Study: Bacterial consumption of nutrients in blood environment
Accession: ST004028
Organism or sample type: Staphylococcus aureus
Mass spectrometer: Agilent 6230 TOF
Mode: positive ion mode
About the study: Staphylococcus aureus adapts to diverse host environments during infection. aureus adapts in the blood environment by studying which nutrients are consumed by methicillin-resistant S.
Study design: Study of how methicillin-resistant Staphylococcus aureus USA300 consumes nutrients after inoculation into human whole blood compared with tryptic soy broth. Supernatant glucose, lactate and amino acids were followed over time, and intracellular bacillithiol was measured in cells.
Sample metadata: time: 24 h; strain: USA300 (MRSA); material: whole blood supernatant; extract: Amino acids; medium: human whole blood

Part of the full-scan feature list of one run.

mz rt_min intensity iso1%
238.109 12.91 7.0e3 -
121.554 12.91 6.7e3 -
352.978 12.91 6.6e3 -
223.072 12.92 2.3e4 -
205.058 12.92 1.9e4 -
271.098 12.92 1.4e4 -
126.100 12.92 1.2e4 -
235.012 12.92 1.2e4 -
359.013 12.92 8.7e3 -
326.988 12.92 6.9e3 -
266.098 12.92 6.9e3 -
109.531 12.92 6.6e3 -
338.047 12.92 6.6e3 -
69.983 12.92 6.4e3 -
229.121 12.94 2.4e4 -
104.107 12.94 2.2e4 -
144.064 12.94 2.1e4 -
248.093 12.94 1.9e4 -
246.126 12.94 1.4e4 -
200.035 12.94 1.3e4 -
192.068 12.94 1.1e4 -
222.098 12.94 1.0e4 -
147.016 12.94 9.9e3 -
276.075 12.94 9.0e3 -
181.984 12.94 8.3e3 -
140.954 12.94 7.5e3 -
303.035 12.94 6.9e3 -
246.068 12.96 2.0e4 -
215.105 12.96 1.9e4 -
116.528 12.96 1.7e4 -
216.052 12.96 1.4e4 -
112.555 12.96 1.4e4 -
302.967 12.96 1.2e4 -
229.053 12.96 1.2e4 -
159.015 12.96 1.1e4 -
188.055 12.96 1.1e4 -
327.080 12.96 1.1e4 -
158.079 12.96 9.1e3 -
408.539 12.96 8.6e3 -
172.084 12.96 8.4e3 -
371.005 12.96 8.3e3 -
326.049 12.96 8.3e3 -
218.058 12.96 6.8e3 -
104.058 12.96 6.6e3 -
115.550 12.96 6.4e3 -
235.082 12.97 1.9e4 -
271.103 12.97 1.8e4 -
250.108 12.97 1.2e4 -
154.071 12.97 6.5e3 -
150.572 12.97 6.5e3 -
235.087 12.99 2.0e4 -
237.096 12.99 1.7e4 -
219.129 12.99 7.2e3 -
442.225 12.99 7.1e3 -
221.067 13.01 3.4e4 -
203.059 13.01 1.9e4 -
196.082 13.01 1.3e4 -
230.178 13.01 8.2e3 -
268.126 13.01 7.7e3 -
68.996 13.01 6.3e3 -
175.023 13.02 2.8e4 -
182.070 13.02 2.2e4 -
200.178 13.02 2.1e4 -
158.160 13.02 9.6e3 -
204.050 13.02 7.8e3 -
422.984 13.04 6.9e3 -
237.099 13.06 1.9e4 -
215.112 13.06 1.8e4 -
229.202 13.06 7.1e3 -
223.125 13.07 1.7e4 -
222.106 13.07 1.2e4 -
293.108 13.07 1.2e4 -
149.580 13.07 7.8e3 -
273.080 13.07 7.8e3 -
322.191 13.09 1.7e4 -
293.174 13.09 1.1e4 -
339.211 13.09 6.4e3 -
217.113 13.11 1.8e4 -
189.111 13.11 6.9e3 -
369.226 13.11 6.4e3 -
127.122 13.12 2.2e4 -
171.086 13.12 1.1e4 -
307.122 13.12 9.0e3 -
213.104 13.12 8.6e3 -
308.223 13.12 8.4e3 -
182.117 13.14 1.9e4 -
123.016 13.14 1.8e4 -
246.061 13.14 1.4e4 -
285.085 13.14 1.0e4 -
399.248 13.14 7.7e3 -
323.045 13.16 9.0e3 -
413.225 13.16 7.5e3 -
224.106 13.16 7.1e3 -
249.209 13.16 6.8e3 -
218.150 13.16 6.6e3 -
237.105 13.17 2.1e4 -
239.185 13.17 1.1e4 -
73.586 13.17 8.2e3 -
76.035 13.19 1.1e4 -
192.094 13.19 6.7e3 -
357.254 13.21 3.2e4 26
156.150 13.21 2.8e4 -
257.132 13.21 1.1e4 -
144.628 13.22 1.4e4 -
233.075 13.22 1.3e4 -
217.047 13.22 1.2e4 -
301.263 13.22 1.1e4 -
173.176 13.22 7.4e3 -
57.069 13.22 6.5e3 -
103.089 13.24 3.6e4 -
222.111 13.24 1.2e4 -
158.081 13.24 7.0e3 -
246.066 13.26 1.4e4 -
149.577 13.26 8.0e3 -
159.150 13.26 7.6e3 -
182.114 13.27 2.0e4 -
223.091 13.27 1.7e4 -
112.555 13.27 9.0e3 -
170.078 13.27 8.7e3 -
305.116 13.27 8.7e3 -
246.123 13.27 8.6e3 -
381.216 13.29 7.3e3 -
292.255 13.29 7.0e3 -
199.129 13.29 6.4e3 -
171.089 13.31 1.1e4 -
189.061 13.31 8.8e3 -
413.235 13.31 6.5e3 -
408.304 13.31 6.4e3 -
238.113 13.32 9.2e3 -
291.100 13.32 8.2e3 -
322.185 13.34 1.5e4 -
296.309 13.36 3.1e4 25
148.657 13.36 1.9e4 -
297.143 13.36 6.5e3 -
369.251 13.37 1.6e4 -
144.121 13.37 1.3e4 -
285.098 13.37 1.1e4 -
285.094 13.39 9.7e3 -
213.103 13.39 9.6e3 -
246.120 13.39 8.8e3 -
307.129 13.41 8.6e3 -
310.058 13.41 8.5e3 -
273.083 13.41 7.1e3 -
188.059 13.41 6.8e3 -
147.980 13.42 9.8e3 -
118.536 13.42 9.1e3 -
279.131 13.44 9.7e3 -
142.079 13.44 6.5e3 -
196.090 13.46 1.4e4 -
189.060 13.46 8.4e3 -
170.080 13.46 8.4e3 -
291.105 13.46 7.4e3 -
199.132 13.46 6.3e3 -
322.185 13.47 1.5e4 -
144.117 13.47 1.1e4 -
293.142 13.49 1.8e4 -
171.093 13.49 1.3e4 -
249.174 13.49 7.1e3 -
215.117 13.51 2.0e4 -
223.094 13.51 1.6e4 -
287.091 13.51 1.1e4 -
263.180 13.51 9.6e3 -
381.219 13.51 7.0e3 -
451.306 13.51 6.9e3 -
263.091 13.52 1.3e4 -
203.099 13.52 7.9e3 -
233.084 13.54 1.1e4 -
302.970 13.54 8.2e3 -
257.237 13.54 7.5e3 -
271.108 13.56 1.4e4 -
149.666 13.56 8.1e3 -
222.111 13.57 1.0e4 -
399.246 13.57 7.4e3 -
215.120 13.59 2.2e4 -
132.099 13.59 1.5e4 -
268.125 13.59 6.3e3 -
76.040 13.61 1.3e4 -
112.551 13.61 8.1e3 -
216.072 13.61 8.0e3 -
241.108 13.62 3.5e4 -
232.112 13.62 8.8e3 -
194.161 13.64 1.8e4 -
252.987 13.64 1.3e4 -
310.061 13.64 8.2e3 -
277.135 13.64 8.0e3 -
315.032 13.64 7.1e3 -
191.062 13.64 7.1e3 -
323.157 13.64 7.0e3 -
266.163 13.64 6.7e3 -
236.092 13.66 1.0e4 -
170.077 13.66 8.6e3 -
176.041 13.66 6.6e3 -
127.031 13.67 2.6e4 -
279.138 13.67 1.1e4 -
281.145 13.67 8.2e3 -
188.056 13.67 7.9e3 -
200.034 13.67 7.8e3 -
285.103 13.69 1.0e4 -
217.046 13.71 1.4e4 -
335.300 13.71 9.8e3 -
232.105 13.71 8.4e3 -
319.141 13.71 6.5e3 -
305.123 13.72 7.9e3 -
285.280 13.72 7.7e3 -
172.087 13.72 7.1e3 -
179.541 13.74 7.0e3 -
459.312 13.74 6.8e3 -
223.089 13.76 1.6e4 -
235.137 13.76 1.4e4 -
213.145 13.76 8.4e3 -
200.030 13.76 7.3e3 -
233.084 13.77 1.1e4 -
307.131 13.77 8.3e3 -
291.114 13.77 6.7e3 -
295.208 13.79 1.8e4 -
307.136 13.79 9.4e3 -
262.091 13.81 8.8e3 -
276.080 13.81 6.5e3 -
84.996 13.82 9.3e3 -
189.059 13.82 8.8e3 -
305.128 13.82 8.1e3 -
188.060 13.82 7.4e3 -
182.100 13.84 1.8e4 -
395.410 13.84 9.4e3 -
327.115 13.84 9.0e3 -
431.390 13.84 6.9e3 -
311.152 13.86 1.9e4 -
445.297 13.86 8.0e3 -
203.097 13.86 7.6e3 -
231.108 13.87 2.5e4 -
127.069 13.87 2.5e4 -
322.191 13.87 1.7e4 -
279.142 13.87 1.4e4 -
199.129 13.87 6.5e3 -
285.102 13.89 1.1e4 -
251.237 13.89 6.4e3 -
281.154 13.91 8.7e3 -
249.106 13.92 1.2e4 -
309.136 13.94 1.1e4 -
170.081 13.94 8.4e3 -
238.117 13.94 7.9e3 -
351.176 13.94 7.6e3 -
218.154 13.94 7.1e3 -
92.531 13.94 6.3e3 -
254.237 13.96 2.0e4 -
287.094 13.96 1.0e4 -
255.225 13.97 1.4e4 -
191.063 13.97 7.4e3 -
307.136 13.99 8.4e3 -
232.107 13.99 8.3e3 -
322.237 13.99 8.0e3 -
182.115 14.02 2.0e4 -
182.069 14.02 1.7e4 -
280.172 14.02 6.9e3 -
276.085 14.02 6.9e3 -
76.036 14.04 1.1e4 -
188.188 14.04 7.3e3 -
191.061 14.04 6.6e3 -
176.143 14.04 6.3e3 -
236.089 14.06 9.4e3 -
293.145 14.07 1.8e4 -
327.076 14.07 9.4e3 -
323.170 14.07 7.0e3 -
271.108 14.09 1.5e4 -
236.096 14.09 9.9e3 -
336.323 14.09 7.1e3 -
179.540 14.09 6.4e3 -
251.120 14.12 1.7e4 -
132.101 14.12 1.4e4 -
159.013 14.12 9.1e3 -
200.037 14.12 7.8e3 -
315.034 14.14 6.9e3 -
151.627 14.16 2.0e4 -
281.151 14.16 1.0e4 -
149.579 14.16 8.3e3 -
263.092 14.17 1.3e4 -
249.104 14.17 1.2e4 -
238.116 14.17 1.0e4 -
262.097 14.17 9.2e3 -
192.057 14.17 7.9e3 -
365.172 14.19 1.2e4 -
112.556 14.19 1.0e4 -
313.996 14.19 7.8e3 -
219.060 14.19 7.4e3 -
127.070 14.21 2.6e4 -
283.104 14.21 1.5e4 -
247.192 14.21 1.0e4 -
192.543 14.22 9.2e3 -
229.053 14.24 9.9e3 -
218.153 14.24 6.8e3 -
413.227 14.24 6.6e3 -
149.577 14.26 8.8e3 -
297.281 14.26 8.3e3 -
175.029 14.27 1.1e4 -
305.131 14.27 8.1e3 -
254.109 14.27 7.9e3 -
270.111 14.31 1.2e4 -
56.975 14.31 9.2e3 -
381.215 14.31 7.5e3 -
199.133 14.31 7.0e3 -
127.031 14.32 2.6e4 -
281.152 14.32 9.1e3 -
188.057 14.32 8.6e3 -
216.077 14.32 7.6e3 -
273.096 14.32 6.9e3 -
229.119 14.34 1.6e4 -
115.082 14.36 1.0e4 -
225.209 14.36 9.5e3 -
246.125 14.36 9.0e3 -
158.968 14.36 8.8e3 -
272.092 14.36 7.1e3 -
399.246 14.36 7.1e3 -
293.143 14.37 1.8e4 -
249.106 14.37 1.3e4 -
76.037 14.37 1.3e4 -
142.078 14.37 7.4e3 -
176.043 14.37 7.0e3 -
232.104 14.39 8.6e3 -
351.175 14.41 7.7e3 -
230.174 14.41 6.5e3 -
127.050 14.42 2.6e4 -
188.186 14.42 6.5e3 -
295.207 14.44 1.8e4 -
217.043 14.44 1.2e4 -
266.150 14.44 9.3e3 -
123.016 14.46 1.6e4 -
233.086 14.46 1.1e4 -
112.553 14.46 9.9e3 -
246.127 14.46 8.5e3 -
276.082 14.46 7.5e3 -
171.093 14.47 1.2e4 -
262.095 14.47 1.0e4 -
277.138 14.47 8.0e3 -
182.105 14.49 2.2e4 -
293.148 14.49 1.8e4 -
279.212 14.49 7.4e3 -
158.085 14.49 7.0e3 -
290.230 14.49 6.5e3 -
176.142 14.51 6.5e3 -
307.134 14.52 7.6e3 -
273.169 14.52 7.3e3 -
199.132 14.52 7.2e3 -
305.130 14.54 9.4e3 -
296.157 14.54 6.7e3 -
264.217 14.56 7.6e3 -
280.174 14.56 7.6e3 -
263.089 14.57 1.3e4 -
285.103 14.57 1.1e4 -
254.108 14.57 7.9e3 -
272.090 14.57 7.0e3 -
170.079 14.59 1.0e4 -
92.531 14.59 6.4e3 -
281.156 14.62 1.0e4 -
84.996 14.62 9.8e3 -
200.030 14.62 8.0e3 -
297.148 14.62 7.0e3 -
233.089 14.64 1.1e4 -
309.141 14.64 1.0e4 -
262.093 14.64 9.5e3 -
273.089 14.64 6.8e3 -
127.047 14.66 2.5e4 -
279.143 14.66 1.3e4 -
232.108 14.66 9.0e3 -
176.040 14.66 7.3e3 -
179.540 14.66 6.6e3 -
280.170 14.67 7.6e3 -
269.111 14.69 3.8e4 -
112.556 14.69 1.1e4 -
245.120 14.71 2.9e4 29
182.108 14.71 2.1e4 -
266.160 14.72 9.1e3 -
127.070 14.74 2.8e4 -
205.061 14.74 1.3e4 -
76.037 14.74 1.3e4 -
265.176 14.74 1.1e4 -
172.088 14.74 7.8e3 -
171.091 14.76 1.4e4 -
144.119 14.76 1.4e4 -
254.111 14.76 7.7e3 -
199.135 14.76 7.0e3 -
302.968 14.76 7.0e3 -
223.096 14.77 1.5e4 -
192.073 14.79 7.8e3 -
251.177 14.79 7.8e3 -
142.085 14.79 7.1e3 -
127.049 14.81 2.5e4 -
271.107 14.81 1.5e4 -
250.182 14.82 2.3e4 -
322.185 14.82 1.6e4 -
322.241 14.82 7.8e3 -
226.180 14.82 6.4e3 -
175.027 14.84 1.1e4 -
287.091 14.84 9.1e3 -
291.110 14.84 7.7e3 -
222.109 14.86 9.1e3 -
351.184 14.86 7.9e3 -
189.063 14.86 7.1e3 -
200.029 14.87 8.6e3 -
235.125 14.89 1.4e4 -
200.035 14.89 9.0e3 -
